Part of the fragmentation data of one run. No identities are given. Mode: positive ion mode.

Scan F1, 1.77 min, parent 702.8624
90.9769; 105
158.9638; 182
226.9509; 1000
294.9381; 52
362.9256; 164
430.9127; 57

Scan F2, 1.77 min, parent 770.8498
90.9769; 117
158.9638; 175
226.9509; 1000
294.9381; 59
362.9255; 253
430.9127; 111

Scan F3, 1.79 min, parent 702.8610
90.9769; 100
158.9637; 177
226.9509; 1000
294.9383; 54
362.9254; 183
430.9131; 55

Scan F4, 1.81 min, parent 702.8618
90.9773; 64
158.9638; 134
211.0612; 23
226.9509; 1000
274.8520; 23
294.9377; 73
312.3512; 23
313.9428; 24
362.9245; 149
430.9145; 57
431.9893; 26

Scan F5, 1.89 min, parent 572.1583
54.9068; 32
58.9778; 32
58.9991; 25
206.0455; 1000
207.0478; 386
336.2988; 32
337.1711; 39
337.2052; 77
337.2549; 61
389.1016; 299
390.1039; 438

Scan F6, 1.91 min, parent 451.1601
104.1072; 67
136.0615; 218
184.0635; 1000
268.1037; 182
337.1987; 27

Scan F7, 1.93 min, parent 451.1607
53.0648; 23
53.9610; 28
56.9022; 29
104.1075; 61
136.0615; 230
165.2109; 30
175.8646; 34
184.0635; 1000
268.1035; 188
322.7401; 37

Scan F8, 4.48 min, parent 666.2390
142.1683; 24
151.0386; 1000
295.0793; 37
299.0918; 62
311.0901; 29
329.1013; 139
337.0943; 48
337.1297; 51
337.1820; 28
347.1118; 168
356.9218; 25
391.3057; 26
445.8065; 27
459.1401; 25

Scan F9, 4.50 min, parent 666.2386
58.9737; 29
90.9469; 42
151.0388; 1000
225.0888; 38
299.0890; 49
329.1017; 101
337.1208; 124
337.1768; 42
337.2607; 60
347.1109; 181
407.6537; 35
463.0672; 47

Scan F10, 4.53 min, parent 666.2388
59.9252; 33
83.9348; 34
151.0387; 1000
177.0354; 32
295.0830; 41
299.0911; 90
329.1011; 151
347.1112; 109
384.1167; 37
406.4704; 37

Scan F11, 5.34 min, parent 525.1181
144.9865; 31
198.9322; 21
337.2129; 40
337.2488; 45
373.0699; 1000
389.0655; 112
525.1163; 533

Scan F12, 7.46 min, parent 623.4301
57.0706; 138
81.0703; 218
83.0862; 154
93.0704; 136
95.0859; 315
97.0288; 180
105.0703; 188
109.1013; 184
117.0700; 161
119.0857; 133
121.1011; 188
135.1168; 140
145.1009; 179
149.1321; 140
171.1167; 141
197.1338; 134
253.1938; 154
379.3349; 198
380.3432; 166
433.3825; 201
461.3749; 339
623.4292; 1000

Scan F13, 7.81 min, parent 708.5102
57.0706; 20
59.0498; 26
184.0726; 21
439.2025; 124
495.2648; 999
551.3272; 1000
607.3902; 914
663.4520; 512

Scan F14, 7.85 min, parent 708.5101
59.0498; 33
439.2022; 125
495.2648; 985
551.3275; 1000
607.3898; 848
663.4521; 523

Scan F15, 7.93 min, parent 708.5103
59.0498; 35
439.2025; 173
495.2652; 881
551.3276; 1000
607.3901; 846
663.4527; 537

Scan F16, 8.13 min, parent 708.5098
57.0704; 28
59.0498; 23
439.2032; 118
495.2648; 874
551.3272; 1000
607.3899; 900
663.4516; 570

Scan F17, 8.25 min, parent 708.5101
439.2029; 140
495.2648; 1000
551.3274; 1000
607.3897; 897
663.4521; 523

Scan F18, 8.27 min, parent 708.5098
57.0701; 21
383.1405; 20
439.2020; 147
495.2646; 945
551.3272; 1000
607.3898; 863
663.4519; 553

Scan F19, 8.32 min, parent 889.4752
269.1340; 17
314.2444; 12
383.2045; 71
425.2094; 14
455.2256; 22
511.2495; 52
529.2616; 229
531.2397; 18
532.2382; 17
533.2425; 14
549.2381; 15
550.2475; 23
551.2472; 25
591.2527; 17
592.2625; 83
593.2589; 73
609.2621; 61
610.2715; 137
611.2742; 103
643.3255; 27
775.4200; 26
889.4700; 1000

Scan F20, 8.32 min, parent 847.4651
127.9451; 19
591.2242; 192
659.3616; 119
685.4150; 65
745.7905; 35
847.4631; 1000

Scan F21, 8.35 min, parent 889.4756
101.0030; 15
179.9467; 16
286.8456; 17
321.1699; 19
383.2010; 46
529.2620; 170
532.2366; 41
549.2389; 27
550.2471; 64
551.2513; 24
560.2330; 22
591.2542; 34
592.2656; 108
593.2611; 108
609.2682; 88
610.2701; 186
611.2749; 150
775.4094; 30
828.5205; 22
889.4686; 1000

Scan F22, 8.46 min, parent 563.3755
59.0498; 30
131.1062; 43
177.0880; 1000
193.1194; 124
207.0985; 882
223.1298; 454
251.1241; 20
253.1402; 632
283.1508; 212
299.1823; 32
329.1927; 148
369.2231; 45

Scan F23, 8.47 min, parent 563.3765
105.0623; 29
177.0881; 939
193.1197; 130
207.0986; 1000
223.1297; 483
237.1472; 39
253.1405; 681
283.1499; 202
299.1815; 59
301.7863; 32
329.1913; 102
348.1642; 33
369.2238; 58
398.0644; 33

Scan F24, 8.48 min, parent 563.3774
53.9743; 28
106.9646; 41
177.0880; 869
193.1196; 156
207.0985; 1000
223.1299; 410
253.1404; 529
283.1513; 229
329.1924; 133
337.2646; 89
337.3020; 71
530.6129; 46

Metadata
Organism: Strelitzia
MS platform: Orbitrap Fusion
Setting: botanical garden, adult live plants
Material: stem
Study: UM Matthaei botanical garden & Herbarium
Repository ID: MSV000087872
